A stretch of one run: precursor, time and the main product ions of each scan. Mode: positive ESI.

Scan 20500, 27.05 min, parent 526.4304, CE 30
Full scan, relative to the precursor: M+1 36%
strong (>30%): 89.0601 133.0860 145.1494 236.7815 308.7010 351.2883 497.4997

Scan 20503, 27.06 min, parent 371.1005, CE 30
strong (>30%): 73.0473 85.0172 91.0575 103.0480 237.0955 313.8466 314.8737 340.1523 348.6802

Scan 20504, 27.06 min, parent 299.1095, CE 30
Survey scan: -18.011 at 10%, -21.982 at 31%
strong (>30%): 214.2450
medium (5-30%): 131.1127 161.9528 216.0463

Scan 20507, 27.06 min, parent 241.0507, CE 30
strong (>30%): 64.0824 67.9566 177.0080 228.1045 241.0508

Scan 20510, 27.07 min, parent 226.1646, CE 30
strong (>30%): 56.0724 62.0063 63.0075 117.9798 133.0859 143.9968 161.9699 162.0068 216.0530

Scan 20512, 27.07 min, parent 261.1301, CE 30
strong (>30%): 61.9925 230.8395 261.1305
medium (5-30%): 61.0464

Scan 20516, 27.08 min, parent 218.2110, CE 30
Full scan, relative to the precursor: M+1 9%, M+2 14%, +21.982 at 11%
strong (>30%): 218.2112
medium (5-30%): 67.0627 104.8642 195.0275 213.7731

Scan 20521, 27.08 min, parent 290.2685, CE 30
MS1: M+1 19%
strong (>30%): 212.1143 290.2681
medium (5-30%): 77.9832 122.0810 190.2114 224.7927 242.2473 271.7241

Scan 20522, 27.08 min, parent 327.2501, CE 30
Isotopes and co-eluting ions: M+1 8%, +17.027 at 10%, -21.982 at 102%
strong (>30%): 89.0600 327.2499
medium (5-30%): 89.0824 94.9764 165.8061 197.1136 211.1758 248.1785 293.9100

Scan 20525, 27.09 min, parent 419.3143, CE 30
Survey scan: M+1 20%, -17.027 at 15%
strong (>30%): 116.0125 131.1281 150.9717 210.8051 237.2583

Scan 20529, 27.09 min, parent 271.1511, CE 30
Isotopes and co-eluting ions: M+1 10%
strong (>30%): 271.1511
medium (5-30%): 56.0025 60.0458 60.9320 74.0297 97.9318

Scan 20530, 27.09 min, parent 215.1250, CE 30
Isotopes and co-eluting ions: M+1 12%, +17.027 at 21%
strong (>30%): 211.9259 215.1249
medium (5-30%): 79.0692 95.0606 130.9165

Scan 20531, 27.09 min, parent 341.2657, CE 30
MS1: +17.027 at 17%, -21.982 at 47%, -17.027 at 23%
strong (>30%): 97.9308 118.8614 121.0399 184.1522 227.1880 283.1142 341.2649

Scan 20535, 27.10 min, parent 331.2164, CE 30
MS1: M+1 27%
strong (>30%): 211.0297 211.0423 331.2162
medium (5-30%): 76.0180 103.0239 181.8463 290.0431 317.9896

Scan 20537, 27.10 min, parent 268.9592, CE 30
strong (>30%): 54.9007 63.0949 64.0552 64.8863 66.0022 151.0522 187.9013 237.2236

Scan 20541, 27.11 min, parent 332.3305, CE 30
strong (>30%): 149.0595 212.9955 332.3306
medium (5-30%): 52.9884 57.0102 83.0883 115.0248 119.0256 145.8322 267.2977 269.6983 275.0183 327.7071

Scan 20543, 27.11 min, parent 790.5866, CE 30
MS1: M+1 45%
strong (>30%): 89.0601 133.0859 134.8876 162.8746 280.9134 284.2562 509.6146 736.3116

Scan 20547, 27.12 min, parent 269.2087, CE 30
strong (>30%): 210.2550 210.2677
medium (5-30%): 88.9261 184.0988 187.9008 210.2471

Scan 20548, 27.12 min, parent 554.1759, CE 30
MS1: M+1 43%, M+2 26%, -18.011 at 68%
strong (>30%): 214.1329
medium (5-30%): 69.0841 133.8396 513.7141

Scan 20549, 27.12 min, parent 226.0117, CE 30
strong (>30%): 54.9341 84.9600 143.9588 143.9965 161.9691 162.0075 164.0212 195.1221

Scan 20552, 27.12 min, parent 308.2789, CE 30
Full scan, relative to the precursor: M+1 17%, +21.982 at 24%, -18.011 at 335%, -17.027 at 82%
strong (>30%): 213.1394
medium (5-30%): 89.0600 101.9885 161.9070 182.0628 296.3579

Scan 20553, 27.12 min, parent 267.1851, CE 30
strong (>30%): 98.9845 183.0910 185.9035 267.1849
medium (5-30%): 58.9009 83.0239 102.8696 112.8442 135.0934 161.0930 161.9969 168.0807 203.9416 216.9403 225.1507

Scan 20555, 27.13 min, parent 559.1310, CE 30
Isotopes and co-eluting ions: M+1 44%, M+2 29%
strong (>30%): 61.0602 71.9101 172.9191 209.1639

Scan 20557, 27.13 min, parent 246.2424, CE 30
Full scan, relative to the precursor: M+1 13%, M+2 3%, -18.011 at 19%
strong (>30%): 210.0625 246.2423
weak (<5%): 66.9039 77.9544 238.1689

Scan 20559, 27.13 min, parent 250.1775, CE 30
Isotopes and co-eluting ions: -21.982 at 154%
strong (>30%): 212.7615 250.1774
medium (5-30%): 55.0823 94.0312 193.2122

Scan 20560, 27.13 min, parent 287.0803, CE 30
strong (>30%): 177.0673 213.3493 213.3620
medium (5-30%): 52.3814 59.2700 66.1101 144.2106 159.6840 186.5816 189.9727 222.7119 266.1841

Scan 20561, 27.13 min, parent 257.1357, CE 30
strong (>30%): 123.9642 186.1869 232.1566 257.1353

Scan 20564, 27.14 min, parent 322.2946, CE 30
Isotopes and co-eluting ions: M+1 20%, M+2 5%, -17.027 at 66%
strong (>30%): 89.0599 214.1875
medium (5-30%): 74.8967 133.0853 140.1086 152.0347 198.7651 216.8514 246.2686 260.3046 288.0777 299.0616

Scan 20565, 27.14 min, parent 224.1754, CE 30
strong (>30%): 70.0917 110.0497 161.8975 214.1501 214.1619 224.1756

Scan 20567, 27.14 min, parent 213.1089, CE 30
strong (>30%): 51.6808 52.5775 55.2748 64.7356 83.2217 88.0763 91.8185 101.6851 103.2172 141.2023 162.9938 196.4711 213.1106

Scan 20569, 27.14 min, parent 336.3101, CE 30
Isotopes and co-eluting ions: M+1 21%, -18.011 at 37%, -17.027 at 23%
strong (>30%): 212.0446
medium (5-30%): 58.0716 91.8702 145.8460 151.0966 172.9040 183.1967 255.9300 289.7036

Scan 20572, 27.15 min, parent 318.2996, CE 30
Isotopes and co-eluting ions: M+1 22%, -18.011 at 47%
strong (>30%): 211.9017 318.2999
medium (5-30%): 134.0022 211.8895 302.3523

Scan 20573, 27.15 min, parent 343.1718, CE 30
strong (>30%): 105.0338 163.0750
medium (5-30%): 57.0542 81.8755 87.0704 158.8842 202.9121

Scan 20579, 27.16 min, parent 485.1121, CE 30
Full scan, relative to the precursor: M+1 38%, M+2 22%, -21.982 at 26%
strong (>30%): 76.9742 121.1321 127.1282 368.3773 485.1097

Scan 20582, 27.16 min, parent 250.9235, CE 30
strong (>30%): 204.8915 214.0747 227.9074
medium (5-30%): 50.7047 51.4377 55.7185 59.6551 61.3206 64.1356 73.3423 98.5198 153.3510 200.7460 212.7412

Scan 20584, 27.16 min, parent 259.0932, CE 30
strong (>30%): 214.4275
medium (5-30%): 54.4929 55.5381 101.5428 153.1577 192.9564 238.4413 259.0966

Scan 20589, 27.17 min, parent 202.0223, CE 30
strong (>30%): 179.0061
medium (5-30%): 51.9284 54.0207 80.9518 107.9385 167.1063 202.0219

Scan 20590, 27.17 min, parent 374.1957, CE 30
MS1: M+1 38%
strong (>30%): 57.0890 132.9132 148.1844 349.7459

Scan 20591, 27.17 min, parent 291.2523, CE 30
strong (>30%): 89.0600 214.2910
medium (5-30%): 53.5311 67.4786 78.2639 102.7515 122.4005 158.5688 183.3830 186.3340

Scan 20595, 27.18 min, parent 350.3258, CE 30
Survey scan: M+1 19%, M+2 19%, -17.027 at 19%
strong (>30%): 210.9282
medium (5-30%): 51.0036 59.9847 151.0965 186.9555 213.2441 234.2019 247.0533 258.2609 325.9857

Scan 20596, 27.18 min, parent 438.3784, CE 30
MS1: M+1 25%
strong (>30%): 88.9681 89.0601 133.0860 161.9034 175.1055 205.1168 369.8665

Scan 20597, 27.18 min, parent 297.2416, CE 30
strong (>30%): 61.1883 64.1586 87.5847 122.0154 189.4167 214.2903 214.3021
medium (5-30%): 74.1352 118.2572

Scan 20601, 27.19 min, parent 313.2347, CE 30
strong (>30%): 91.0546 214.8869 313.2349
medium (5-30%): 56.9818 264.3338 282.1225

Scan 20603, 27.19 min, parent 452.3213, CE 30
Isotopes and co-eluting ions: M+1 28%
strong (>30%): 52.8926 70.9581 89.0600 116.1241 121.1214 145.1417 176.1115 182.9174 315.7003 344.8797

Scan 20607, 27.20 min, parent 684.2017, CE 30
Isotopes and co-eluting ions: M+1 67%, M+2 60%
strong (>30%): 58.8921 212.9597 247.7569 262.1110 359.0279 575.5919

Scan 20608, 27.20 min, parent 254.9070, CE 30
strong (>30%): 211.2388
medium (5-30%): 121.9660 123.9643 128.8646 145.9791 171.7932 180.9987 186.7743 187.9023 205.2177 211.2267 231.8922

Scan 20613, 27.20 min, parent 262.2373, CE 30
strong (>30%): 262.2372
medium (5-30%): 140.1705 255.1125

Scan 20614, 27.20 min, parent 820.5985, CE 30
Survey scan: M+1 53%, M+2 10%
strong (>30%): 89.0600 214.0671 214.0796 721.8788
medium (5-30%): 98.9754 233.7927 240.2130 455.9682

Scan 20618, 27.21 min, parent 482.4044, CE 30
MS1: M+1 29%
strong (>30%): 210.9765 210.9891
medium (5-30%): 54.0042 70.0391 75.0591 76.9830 89.0600 114.0724 161.8893 464.6611

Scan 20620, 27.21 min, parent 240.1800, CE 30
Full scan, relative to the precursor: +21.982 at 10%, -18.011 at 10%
strong (>30%): 89.0600 213.9121
medium (5-30%): 72.0507 73.9665 118.0793 212.9180 238.0051

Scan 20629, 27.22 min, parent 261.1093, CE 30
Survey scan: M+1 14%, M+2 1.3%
strong (>30%): 261.1091
medium (5-30%): 213.7729 213.7855
weak (<5%): 62.9823 123.1174 168.1002

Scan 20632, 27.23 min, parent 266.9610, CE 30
strong (>30%): 139.0896 156.8860 163.2001 183.0915 211.2629 219.2624

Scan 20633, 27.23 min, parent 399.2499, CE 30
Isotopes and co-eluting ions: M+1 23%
strong (>30%): 168.1212 243.1414 296.6775 297.9078

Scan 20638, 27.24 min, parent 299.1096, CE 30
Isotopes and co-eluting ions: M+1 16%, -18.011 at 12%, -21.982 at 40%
strong (>30%): 55.9845 57.8881 63.9667 101.9129 147.9261 166.0061 288.2555 299.1103

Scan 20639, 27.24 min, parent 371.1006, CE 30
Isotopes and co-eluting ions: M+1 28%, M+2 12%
strong (>30%): 89.0600 91.0577 277.0354 285.0089
medium (5-30%): 54.0264 72.9203 161.9134 340.1330

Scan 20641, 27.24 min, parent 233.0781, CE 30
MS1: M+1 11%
strong (>30%): 233.0775
medium (5-30%): 68.9802 96.1131 123.0192 194.2328

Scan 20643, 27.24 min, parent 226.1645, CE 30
strong (>30%): 84.9600 89.0600 143.9588 143.9967 161.9289 161.9695 162.0070 178.7809
medium (5-30%): 56.9153 171.9417

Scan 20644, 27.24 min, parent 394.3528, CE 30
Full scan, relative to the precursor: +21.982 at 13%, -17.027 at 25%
strong (>30%): 212.7621 212.7751
medium (5-30%): 60.9803 62.9041 128.9431 161.9445 212.1046 305.1950

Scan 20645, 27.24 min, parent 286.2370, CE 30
strong (>30%): 89.9079 122.1288 142.1479 270.0280

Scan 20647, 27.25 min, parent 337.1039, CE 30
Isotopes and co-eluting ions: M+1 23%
strong (>30%): 337.1035
medium (5-30%): 53.9044 57.0492 67.0182 81.8968 82.0967 216.1141

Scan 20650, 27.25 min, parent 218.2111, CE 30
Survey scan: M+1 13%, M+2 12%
strong (>30%): 218.2108
medium (5-30%): 160.9558

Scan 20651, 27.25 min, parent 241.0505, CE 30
strong (>30%): 116.0424 177.0085 211.7789 229.1428 241.0505

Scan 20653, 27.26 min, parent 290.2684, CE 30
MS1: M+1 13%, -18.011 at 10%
strong (>30%): 212.1183 290.2683
medium (5-30%): 88.0599 132.9469 212.1060 242.2473 269.0780 271.8337

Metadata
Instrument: Thermo Q Exactive HF-X Orbitrap
Preparation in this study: Plasma fractionated by FPLC (Superose 6); lipids extracted with MTBE/methanol/water with SPLASH internal standard; reversed-phase C30 LC-MS, Q Exactive HF-X, polarity switching, 200-1400 m/z.
Study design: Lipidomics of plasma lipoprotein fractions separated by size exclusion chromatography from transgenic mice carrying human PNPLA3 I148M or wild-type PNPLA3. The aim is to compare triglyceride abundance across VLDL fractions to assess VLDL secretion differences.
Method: reversed phase C30, polarity switching
Run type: pooled QC
Run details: sec fraction: QC Pool; material: Blood (plasma)
Data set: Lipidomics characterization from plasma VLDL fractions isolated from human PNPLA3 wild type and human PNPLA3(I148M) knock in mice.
